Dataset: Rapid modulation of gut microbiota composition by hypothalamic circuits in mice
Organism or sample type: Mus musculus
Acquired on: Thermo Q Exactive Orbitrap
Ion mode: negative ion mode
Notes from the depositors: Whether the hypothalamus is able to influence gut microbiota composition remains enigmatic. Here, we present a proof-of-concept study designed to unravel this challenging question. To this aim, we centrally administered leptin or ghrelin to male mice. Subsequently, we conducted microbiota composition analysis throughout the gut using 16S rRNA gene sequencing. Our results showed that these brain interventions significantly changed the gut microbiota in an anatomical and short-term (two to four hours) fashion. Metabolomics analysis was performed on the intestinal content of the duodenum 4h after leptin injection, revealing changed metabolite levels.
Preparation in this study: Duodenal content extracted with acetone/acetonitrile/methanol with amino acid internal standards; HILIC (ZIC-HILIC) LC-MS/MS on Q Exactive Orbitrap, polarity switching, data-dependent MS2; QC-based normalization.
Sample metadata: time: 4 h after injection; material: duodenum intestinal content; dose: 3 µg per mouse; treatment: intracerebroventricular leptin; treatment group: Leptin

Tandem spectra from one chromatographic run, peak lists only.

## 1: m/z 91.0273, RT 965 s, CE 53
dominant (over 60%): 60.1277 / 64.7461 / 65.1713.

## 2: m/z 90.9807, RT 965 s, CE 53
dominant (over 60%): 56.3065 / 60.6269 / 84.6246.

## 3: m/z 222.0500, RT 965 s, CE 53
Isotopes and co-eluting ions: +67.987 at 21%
dominant (over 60%): 93.0466 / 154.0637. major (25 to 60%): 81.0462 / 91.9895. minor (5 to 25%): 63.0319 / 80.0389 / 127.1670.

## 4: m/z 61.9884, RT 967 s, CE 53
dominant (over 60%): 61.9883.

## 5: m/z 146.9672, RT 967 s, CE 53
dominant (over 60%): 61.9883. minor (5 to 25%): 91.9904.

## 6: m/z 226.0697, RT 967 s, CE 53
dominant (over 60%): 61.9884. minor (5 to 25%): 91.9913.

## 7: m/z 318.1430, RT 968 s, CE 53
dominant (over 60%): 93.0467 / 100.0576 / 154.0632 / 163.0748. major (25 to 60%): 59.8894 / 63.0233 / 86.0468 / 91.9915 / 229.9465 / 267.1739.

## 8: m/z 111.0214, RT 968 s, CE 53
dominant (over 60%): 91.9904 / 111.0212. major (25 to 60%): 84.0822 / 108.8600.

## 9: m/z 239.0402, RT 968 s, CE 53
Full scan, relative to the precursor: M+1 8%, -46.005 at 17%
dominant (over 60%): 61.9886. major (25 to 60%): 91.9894 / 91.9945 / 93.0471 / 137.0269 / 154.0641 / 229.2871.

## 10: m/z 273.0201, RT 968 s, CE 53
dominant (over 60%): 68.9959. major (25 to 60%): 89.0249 / 91.9874 / 91.9929. minor (5 to 25%): 85.9251 / 95.9990 / 98.1373 / 226.7628.

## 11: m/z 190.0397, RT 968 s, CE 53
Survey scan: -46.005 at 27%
dominant (over 60%): 91.9900 / 93.0466 / 154.0635. major (25 to 60%): 62.9373.

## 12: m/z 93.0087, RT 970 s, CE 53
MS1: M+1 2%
dominant (over 60%): 50.2710 / 54.1883 / 55.9741 / 59.1202 / 63.3632 / 67.8384 / 74.2717.

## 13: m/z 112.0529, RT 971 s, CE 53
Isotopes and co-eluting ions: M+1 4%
dominant (over 60%): 112.0531. minor (5 to 25%): 91.9908. trace (up to 5%): 64.8381 / 66.1613 / 73.6952 / 81.1916 / 96.5624 / 103.1858.

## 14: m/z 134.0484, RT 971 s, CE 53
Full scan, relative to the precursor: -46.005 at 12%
dominant (over 60%): 134.0487. major (25 to 60%): 107.0378. minor (5 to 25%): 63.1193 / 73.0757 / 81.6063.

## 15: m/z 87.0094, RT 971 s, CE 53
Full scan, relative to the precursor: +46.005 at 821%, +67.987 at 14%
dominant (over 60%): 50.6005 / 50.6675 / 55.6526 / 66.0333 / 70.6882 / 76.7213 / 81.3079 / 82.6284 / 87.0102.

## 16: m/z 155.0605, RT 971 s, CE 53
dominant (over 60%): 94.0503. major (25 to 60%): 91.9903 / 94.0446 / 134.9620 / 138.0406. minor (5 to 25%): 55.0486 / 93.0466.

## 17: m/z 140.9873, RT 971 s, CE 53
dominant (over 60%): 74.3294 / 91.9917. major (25 to 60%): 59.0640 / 61.2383.

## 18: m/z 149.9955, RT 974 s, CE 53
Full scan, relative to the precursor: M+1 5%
dominant (over 60%): 51.9515 / 65.9910 / 98.1292 / 106.0064.

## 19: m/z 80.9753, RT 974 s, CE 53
dominant (over 60%): 59.7693 / 59.9388 / 61.2954.

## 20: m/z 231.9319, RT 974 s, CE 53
dominant (over 60%): 99.9269. major (25 to 60%): 65.3028 / 91.9900 / 116.9302 / 166.5933. minor (5 to 25%): 50.2673 / 53.3662 / 61.7041 / 74.7686 / 88.5632 / 100.4497 / 100.4574 / 134.3416 / 161.4959.

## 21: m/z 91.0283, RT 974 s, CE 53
dominant (over 60%): 59.2769 / 59.6536 / 60.0802 / 63.7285 / 77.5595 / 85.7198.

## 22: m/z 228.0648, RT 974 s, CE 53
dominant (over 60%): 78.9597. major (25 to 60%): 74.3078 / 91.9935 / 129.8239.

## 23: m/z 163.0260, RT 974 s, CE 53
dominant (over 60%): 100.0577. major (25 to 60%): 72.0346 / 145.0515. minor (5 to 25%): 71.0456 / 75.0133 / 86.0462 / 87.0542 / 91.9926 / 116.0207 / 118.0822 / 145.0318 / 153.0902.

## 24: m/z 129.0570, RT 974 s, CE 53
dominant (over 60%): 84.9437. major (25 to 60%): 71.2451 / 74.0619 / 78.3955 / 91.6101 / 120.7293. minor (5 to 25%): 54.1181.

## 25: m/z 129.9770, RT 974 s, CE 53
dominant (over 60%): 61.9883. minor (5 to 25%): 57.5343 / 59.9326 / 61.3293 / 61.4917 / 62.2950 / 88.0420 / 89.6173 / 127.6845.

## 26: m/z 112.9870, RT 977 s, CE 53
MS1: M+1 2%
dominant (over 60%): 68.9958.

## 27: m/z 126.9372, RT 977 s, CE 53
dominant (over 60%): 82.9465. minor (5 to 25%): 52.6126 / 66.8165 / 79.2721 / 82.7261 / 93.8870 / 98.8643 / 119.3110.

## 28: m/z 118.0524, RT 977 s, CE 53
dominant (over 60%): 74.0251. major (25 to 60%): 72.0093 / 74.7488 / 85.3985.

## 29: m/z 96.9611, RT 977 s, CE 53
dominant (over 60%): 96.9612. major (25 to 60%): 78.9595 / 79.9578. trace (up to 5%): 71.7233 / 85.3187 / 93.2842.

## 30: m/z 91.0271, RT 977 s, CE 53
dominant (over 60%): 60.9150 / 62.0171 / 62.5730 / 63.5124 / 73.3293 / 77.3854 / 82.2387.

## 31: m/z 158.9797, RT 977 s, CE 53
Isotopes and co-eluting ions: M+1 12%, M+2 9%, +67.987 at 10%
dominant (over 60%): 69.4540 / 71.5045 / 77.0153 / 79.7981 / 88.8612 / 91.3073 / 102.9899 / 153.4245.

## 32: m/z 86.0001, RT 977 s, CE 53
dominant (over 60%): 86.0004. major (25 to 60%): 50.6813 / 71.9058. minor (5 to 25%): 56.9171.

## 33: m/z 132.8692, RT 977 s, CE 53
dominant (over 60%): 68.9958 / 71.0140 / 115.0050. major (25 to 60%): 72.9934 / 91.9918 / 132.8696.

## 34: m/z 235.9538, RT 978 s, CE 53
dominant (over 60%): 61.9883. minor (5 to 25%): 59.9531 / 64.9951 / 66.9720.

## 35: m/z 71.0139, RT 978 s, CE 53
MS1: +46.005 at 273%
dominant (over 60%): 71.0140. minor (5 to 25%): 67.9530.

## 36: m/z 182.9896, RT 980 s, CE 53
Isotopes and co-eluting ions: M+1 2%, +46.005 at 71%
dominant (over 60%): 68.9959. minor (5 to 25%): 112.9872.

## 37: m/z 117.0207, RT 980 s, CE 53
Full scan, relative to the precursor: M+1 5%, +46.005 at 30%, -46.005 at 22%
dominant (over 60%): 73.0298. major (25 to 60%): 117.0210. minor (5 to 25%): 53.5315 / 54.8339 / 57.3459 / 62.5858 / 73.8421 / 84.1803 / 91.9904.

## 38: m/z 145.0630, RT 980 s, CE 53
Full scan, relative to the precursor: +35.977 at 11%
dominant (over 60%): 53.2424 / 62.2615 / 66.8189 / 69.2749 / 78.9163 / 82.6271 / 85.4069 / 129.2896 / 129.2991 / 132.3391.

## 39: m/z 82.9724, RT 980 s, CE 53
dominant (over 60%): 50.7645 / 56.4543.

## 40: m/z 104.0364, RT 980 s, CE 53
dominant (over 60%): 74.0250. major (25 to 60%): 50.3434 / 56.3230 / 57.2270 / 60.8157 / 70.5952 / 80.6301 / 84.2280 / 91.9908 / 104.0363.

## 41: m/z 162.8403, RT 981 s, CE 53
dominant (over 60%): 100.0578 / 162.8409. major (25 to 60%): 61.9883 / 65.9577 / 91.9896.

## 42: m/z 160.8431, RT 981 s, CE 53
dominant (over 60%): 91.9907 / 124.3423 / 160.8436. major (25 to 60%): 66.5097 / 66.8994.

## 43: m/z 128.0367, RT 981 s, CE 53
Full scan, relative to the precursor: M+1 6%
dominant (over 60%): 84.9438. major (25 to 60%): 82.3044 / 91.9911 / 105.4016. minor (5 to 25%): 50.9283.

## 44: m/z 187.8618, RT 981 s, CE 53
dominant (over 60%): 61.9884. major (25 to 60%): 126.0571 / 141.8693 / 182.8409. minor (5 to 25%): 75.9783 / 77.9326.

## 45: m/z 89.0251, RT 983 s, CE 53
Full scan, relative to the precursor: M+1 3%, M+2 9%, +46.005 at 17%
dominant (over 60%): 89.0251. trace (up to 5%): 56.6645 / 56.6831 / 59.1188 / 71.0141 / 73.5819 / 87.0094.

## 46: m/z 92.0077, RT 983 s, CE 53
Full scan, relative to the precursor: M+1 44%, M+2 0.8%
dominant (over 60%): 50.0576 / 55.5770 / 59.6361.

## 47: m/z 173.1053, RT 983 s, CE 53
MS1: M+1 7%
dominant (over 60%): 131.0839. minor (5 to 25%): 84.0896 / 91.9910 / 154.9488 / 173.1055. trace (up to 5%): 64.8979.

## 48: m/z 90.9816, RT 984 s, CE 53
dominant (over 60%): 51.9585 / 56.8892 / 59.9284 / 68.0249 / 69.9789 / 71.0245 / 75.9881 / 78.9989 / 81.0000 / 86.9786. major (25 to 60%): 54.0522.

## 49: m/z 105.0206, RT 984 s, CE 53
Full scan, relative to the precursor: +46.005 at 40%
dominant (over 60%): 59.0138. minor (5 to 25%): 74.9202 / 81.0656 / 91.9905.

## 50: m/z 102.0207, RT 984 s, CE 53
dominant (over 60%): 91.9900 / 98.7739.

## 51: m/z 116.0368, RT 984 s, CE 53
dominant (over 60%): 53.0101 / 67.6804 / 77.6903 / 79.8934 / 89.7925.

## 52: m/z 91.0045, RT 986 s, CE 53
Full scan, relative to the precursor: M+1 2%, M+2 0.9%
dominant (over 60%): 61.0841 / 71.7069 / 74.3770.

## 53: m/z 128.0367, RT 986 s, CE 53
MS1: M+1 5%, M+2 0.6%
dominant (over 60%): 128.0368. minor (5 to 25%): 91.9895. trace (up to 5%): 55.0689 / 67.0703 / 96.1224.

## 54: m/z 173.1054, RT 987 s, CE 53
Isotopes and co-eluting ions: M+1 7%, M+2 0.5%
dominant (over 60%): 61.9884 / 132.0877. major (25 to 60%): 131.0844. minor (5 to 25%): 78.9224 / 87.9774 / 88.9759.

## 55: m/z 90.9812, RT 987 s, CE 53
dominant (over 60%): 59.3952 / 67.5257 / 75.2404 / 77.8950.

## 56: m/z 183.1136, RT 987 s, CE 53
dominant (over 60%): 68.9959. major (25 to 60%): 112.9872.

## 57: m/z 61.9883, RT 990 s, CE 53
dominant (over 60%): 61.9884.

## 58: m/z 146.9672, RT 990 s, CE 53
dominant (over 60%): 61.9884.

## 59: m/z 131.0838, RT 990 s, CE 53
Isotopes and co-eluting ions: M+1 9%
dominant (over 60%): 63.5278 / 65.6694 / 66.6371 / 66.7657 / 88.4503 / 88.7187 / 89.1610 / 91.9917 / 131.0844.

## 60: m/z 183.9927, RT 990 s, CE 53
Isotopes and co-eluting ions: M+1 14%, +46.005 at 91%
dominant (over 60%): 68.9959. major (25 to 60%): 69.9994 / 91.9896. minor (5 to 25%): 73.0323 / 112.8675 / 112.9868 / 113.9897 / 152.0436.

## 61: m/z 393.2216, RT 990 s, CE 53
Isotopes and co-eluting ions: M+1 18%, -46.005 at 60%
dominant (over 60%): 131.0841. minor (5 to 25%): 92.8862 / 143.8343 / 144.8929 / 173.1058 / 221.2731 / 235.8259 / 327.7341.

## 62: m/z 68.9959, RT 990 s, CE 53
dominant (over 60%): 54.3313 / 58.8296 / 59.3675 / 59.6296 / 63.4239.

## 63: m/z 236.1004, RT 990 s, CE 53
dominant (over 60%): 61.9884. minor (5 to 25%): 53.5075 / 68.3602 / 83.6155 / 91.9915 / 104.4628 / 120.1825 / 150.1849.

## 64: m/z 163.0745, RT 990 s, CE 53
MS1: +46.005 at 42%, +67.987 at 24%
dominant (over 60%): 91.9894. major (25 to 60%): 72.0346 / 120.9970. minor (5 to 25%): 89.9932.

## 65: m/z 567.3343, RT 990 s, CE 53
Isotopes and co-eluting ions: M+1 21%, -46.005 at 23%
dominant (over 60%): 131.0839. minor (5 to 25%): 61.9930 / 91.9882 / 91.9941.

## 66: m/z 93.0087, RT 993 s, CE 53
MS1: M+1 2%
dominant (over 60%): 50.7742 / 93.0106.

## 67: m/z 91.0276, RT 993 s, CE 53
dominant (over 60%): 54.3473 / 69.1224 / 69.1385.

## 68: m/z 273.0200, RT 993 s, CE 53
dominant (over 60%): 68.9959. major (25 to 60%): 112.9868. minor (5 to 25%): 56.0520 / 124.0797 / 166.1702 / 170.9962 / 184.7837.

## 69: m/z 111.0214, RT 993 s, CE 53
dominant (over 60%): 51.6890 / 78.4094 / 79.8548.

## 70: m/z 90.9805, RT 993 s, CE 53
dominant (over 60%): 51.1267 / 53.7267 / 63.2629 / 75.1084 / 76.0715.

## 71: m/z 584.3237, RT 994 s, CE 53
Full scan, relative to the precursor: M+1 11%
dominant (over 60%): 61.9883. minor (5 to 25%): 61.0294 / 91.9928 / 107.0187 / 155.9682 / 467.5369.

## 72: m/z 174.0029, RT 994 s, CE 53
dominant (over 60%): 61.9885 / 132.0878. major (25 to 60%): 60.9180 / 91.9905 / 131.0836.

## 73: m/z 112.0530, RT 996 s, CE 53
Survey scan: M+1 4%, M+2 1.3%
dominant (over 60%): 112.0531. minor (5 to 25%): 91.9905. trace (up to 5%): 51.8274 / 54.3578 / 57.1868 / 79.0019.

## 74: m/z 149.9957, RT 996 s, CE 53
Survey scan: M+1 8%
dominant (over 60%): 91.9920. major (25 to 60%): 55.3861 / 60.7330 / 92.5102 / 105.7156 / 105.7230 / 143.9797.

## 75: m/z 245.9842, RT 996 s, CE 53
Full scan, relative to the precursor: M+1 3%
dominant (over 60%): 61.9884.

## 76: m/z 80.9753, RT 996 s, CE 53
dominant (over 60%): 70.5408 / 78.6201.

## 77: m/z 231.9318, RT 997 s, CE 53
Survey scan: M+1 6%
dominant (over 60%): 99.9273. major (25 to 60%): 91.9926 / 99.1227 / 138.8295.

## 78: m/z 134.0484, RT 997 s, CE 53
dominant (over 60%): 134.0488. major (25 to 60%): 107.0376.

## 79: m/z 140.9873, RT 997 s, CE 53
dominant (over 60%): 59.3692 / 64.5324 / 68.7532 / 109.9572 / 115.3126.

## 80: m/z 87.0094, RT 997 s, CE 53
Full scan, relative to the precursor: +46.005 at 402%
dominant (over 60%): 50.9747.

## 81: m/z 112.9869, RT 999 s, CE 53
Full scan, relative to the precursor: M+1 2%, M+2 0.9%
dominant (over 60%): 68.9959.

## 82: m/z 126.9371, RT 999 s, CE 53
dominant (over 60%): 82.9466. major (25 to 60%): 91.9914. minor (5 to 25%): 99.0985 / 105.9200.

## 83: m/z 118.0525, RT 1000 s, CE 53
dominant (over 60%): 74.0250. major (25 to 60%): 63.8826 / 72.0092 / 91.9919 / 104.1310 / 111.0086 / 113.0188 / 118.0521.

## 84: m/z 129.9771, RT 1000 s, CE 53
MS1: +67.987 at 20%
dominant (over 60%): 61.9883. minor (5 to 25%): 58.0623 / 91.9915 / 105.1149.

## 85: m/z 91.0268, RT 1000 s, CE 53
dominant (over 60%): 55.0952 / 66.3756 / 78.2422 / 79.1469 / 87.0954.

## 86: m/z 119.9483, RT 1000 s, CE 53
dominant (over 60%): 61.9883. minor (5 to 25%): 73.8876 / 98.2048 / 116.7642.

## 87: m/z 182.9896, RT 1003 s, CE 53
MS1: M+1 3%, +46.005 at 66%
dominant (over 60%): 68.9959. minor (5 to 25%): 112.9872.

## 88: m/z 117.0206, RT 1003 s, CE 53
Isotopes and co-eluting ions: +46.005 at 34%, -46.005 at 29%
dominant (over 60%): 73.0297. minor (5 to 25%): 66.7957 / 81.5343 / 83.2589 / 114.1657 / 117.0207.

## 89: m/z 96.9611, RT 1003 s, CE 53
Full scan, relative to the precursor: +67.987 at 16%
dominant (over 60%): 96.9610. major (25 to 60%): 78.9594 / 79.9577. minor (5 to 25%): 91.9915. trace (up to 5%): 64.9152.

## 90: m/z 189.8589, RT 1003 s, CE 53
dominant (over 60%): 61.9883. major (25 to 60%): 91.9901 / 143.8666 / 161.8775. minor (5 to 25%): 98.9754 / 180.8030.

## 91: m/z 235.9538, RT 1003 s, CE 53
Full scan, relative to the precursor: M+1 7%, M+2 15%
dominant (over 60%): 61.9883. minor (5 to 25%): 162.8389 / 183.9476. trace (up to 5%): 51.0748.
